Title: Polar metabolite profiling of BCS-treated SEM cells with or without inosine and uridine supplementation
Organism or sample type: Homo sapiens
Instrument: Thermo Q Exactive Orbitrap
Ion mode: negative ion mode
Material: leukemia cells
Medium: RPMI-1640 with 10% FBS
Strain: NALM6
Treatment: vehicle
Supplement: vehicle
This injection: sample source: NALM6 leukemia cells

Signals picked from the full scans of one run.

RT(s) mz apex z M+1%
514 249.025 7.2e5 - -
514 394.067 2.9e5 - -
516 573.031 1.5e6 1 26
516 409.099 1.2e6 - -
516 570.998 1.2e6 - -
516 261.061 7.5e5 - -
516 169.015 6.4e5 - -
516 365.036 5.1e5 - -
516 104.036 3.8e5 - -
517 124.000 1.2e6 - -
517 182.059 1.1e6 - -
517 309.019 9.1e5 - -
517 74.025 8.0e5 - -
517 244.059 6.9e5 - -
517 168.044 5.8e5 - -
517 88.040 5.0e5 - -
518 396.998 9.0e5 - -
518 390.048 3.8e5 - -
518 350.049 2.9e5 - -
519 110.026 8.6e5 - -
519 287.041 8.4e5 - -
519 407.063 8.3e5 - -
519 523.074 6.4e5 - -
519 487.200 5.7e5 - -
519 397.964 4.0e5 - -
519 551.069 4.0e5 - -
519 134.049 3.8e5 - -
519 217.036 3.1e5 - -
519 473.185 2.6e5 - -
519 151.995 2.5e5 - -
520 283.264 5.1e5 - -
520 279.072 3.6e5 - -
520 243.015 3.5e5 - -
520 488.073 3.1e5 - -
521 174.999 6.4e5 - -
521 317.032 3.5e5 - -
521 272.089 1.9e5 - -
523 132.032 1.4e6 - -
523 175.042 1.2e6 - -
523 155.994 1.0e6 - -
523 197.003 4.2e5 - -
523 349.058 3.9e5 - -
523 129.040 2.3e5 - -
524 136.035 4.7e5 - -
524 132.869 3.7e5 - -
524 261.073 3.4e5 - -
524 628.071 3.3e5 - -
524 390.998 3.2e5 - -
525 325.184 9.2e5 - -
525 197.008 6.2e5 - -
525 251.024 5.9e5 - -
525 525.036 5.5e5 - -
525 200.025 3.5e5 - -
525 258.985 3.1e5 - -
525 128.000 2.4e5 - -
525 78.959 2.3e5 - -
525 445.079 2.3e5 - -
526 89.024 1.4e6 - -
526 320.062 4.1e5 - -
526 319.048 3.9e5 - -
526 95.014 2.4e5 - -
526 465.070 1.8e5 - -
526 488.203 1.8e5 - -
527 137.042 7.2e5 - -
527 335.062 5.3e5 - -
527 346.047 4.7e5 - -
527 129.032 2.0e5 - -
527 357.027 1.9e5 - -
527 360.026 1.9e5 - -
528 489.069 9.8e5 - -
528 363.057 8.5e5 - -
528 175.052 5.1e5 - -
528 396.971 3.6e5 - -
528 307.988 3.1e5 - -
528 160.026 2.9e5 - -
528 362.993 2.6e5 - -
528 309.046 2.5e5 - -
528 116.984 1.9e5 - -
528 122.987 1.8e5 - -
528 145.052 1.6e5 - -
529 205.036 4.7e5 - -
529 407.083 3.6e5 - -
529 157.125 3.3e5 - -
529 242.177 2.8e5 - -
529 233.031 2.6e5 - -
531 174.966 1.3e6 - -
531 175.009 7.3e5 - -
531 453.088 6.2e5 - -
531 178.993 3.1e5 - -
531 426.938 3.0e5 - -
531 137.037 2.7e5 - -
531 320.034 2.5e5 - -
531 125.026 2.3e5 - -
531 201.041 2.1e5 - -
531 102.020 2.1e5 - -
531 142.016 2.0e5 - -
531 405.067 1.7e5 - -
532 83.014 8.7e5 - -
532 339.200 5.5e5 - -
532 141.021 2.6e5 - -
532 86.025 2.0e5 - -
532 84.009 1.7e5 - -
533 105.020 1.1e6 - -
533 278.998 8.2e5 - -
533 619.098 4.7e5 - -
533 423.078 4.6e5 - -
533 477.069 4.3e5 - -
533 137.026 3.3e5 - -
533 297.883 2.9e5 - -
533 322.980 2.9e5 - -
533 389.053 2.8e5 - -
533 493.064 2.4e5 - -
533 199.991 1.8e5 - -
534 218.031 3.2e5 - -
534 550.117 2.9e5 - -
534 275.013 2.4e5 - -
534 263.041 2.2e5 - -
534 256.236 2.1e5 - -
534 322.050 1.8e5 - -
534 81.046 1.7e5 - -
535 350.975 2.8e5 - -
535 453.015 2.5e5 - -
535 234.992 2.5e5 - -
535 202.037 1.9e5 - -
535 206.031 1.6e5 - -
536 207.052 3.0e5 - -
536 203.021 2.8e5 - -
536 221.031 2.4e5 - -
536 226.997 2.1e5 - -
536 134.867 1.7e5 - -
536 393.981 1.6e5 - -
536 260.992 1.5e5 - -
537 389.034 5.9e5 - -
537 88.988 4.8e5 - -
537 295.885 3.2e5 - -
537 259.977 2.2e5 - -
537 410.959 1.7e5 - -
537 334.047 1.4e5 - -
537 240.052 1.3e5 - -
539 201.022 1.2e6 - -
539 495.079 1.2e6 1 18
539 267.072 1.1e6 - -
539 505.065 6.4e5 - -
539 193.036 3.8e5 - -
539 175.049 3.3e5 - -
539 405.048 3.3e5 - -
539 494.083 3.2e5 - -
539 377.053 3.2e5 - -
539 171.031 2.2e5 - -
539 407.044 2.1e5 - -
539 176.136 1.9e5 - -
539 278.002 1.7e5 - -
539 85.004 1.5e5 - -
539 143.073 1.1e5 - -
540 249.062 8.6e5 - -
540 331.048 4.8e5 - -
540 511.074 4.3e5 - -
540 311.062 4.2e5 - -
540 362.041 3.8e5 - -
540 467.085 3.6e5 - -
540 297.153 2.6e5 - -
540 312.172 2.5e5 - -
540 333.027 1.6e5 - -
540 170.996 1.5e5 - -
540 346.056 1.4e5 - -
540 510.078 1.2e5 - -
541 80.965 1.5e6 - -
541 313.044 1.0e6 - -
541 471.025 4.4e5 - -
541 189.041 2.8e5 - -
541 323.029 2.5e5 - -
541 184.980 1.7e5 - -
541 330.052 1.6e5 - -
541 487.094 1.5e5 - -
542 83.014 1.3e6 - -
542 339.959 3.8e5 - -
542 396.970 3.8e5 - -
542 219.052 3.4e5 - -
542 377.072 1.6e5 - -
542 96.009 1.3e5 - -
542 129.057 1.2e5 - -
543 381.048 1.5e6 - -
543 363.038 1.3e6 1 15
543 110.026 1.0e6 - -
543 380.052 3.8e5 - -
543 147.024 2.7e5 - -
543 144.032 1.6e5 - -
543 227.202 1.4e5 - -
543 351.093 1.2e5 - -
544 258.038 3.8e5 - -
544 327.034 3.1e5 - -
544 78.959 2.1e5 - -
544 370.060 1.5e5 - -
544 276.044 1.5e5 - -
544 198.005 1.5e5 - -
544 139.024 1.5e5 - -
546 265.056 1.4e6 - -
546 529.085 4.7e5 - -
546 164.057 4.3e5 - -
546 628.058 1.7e5 - -
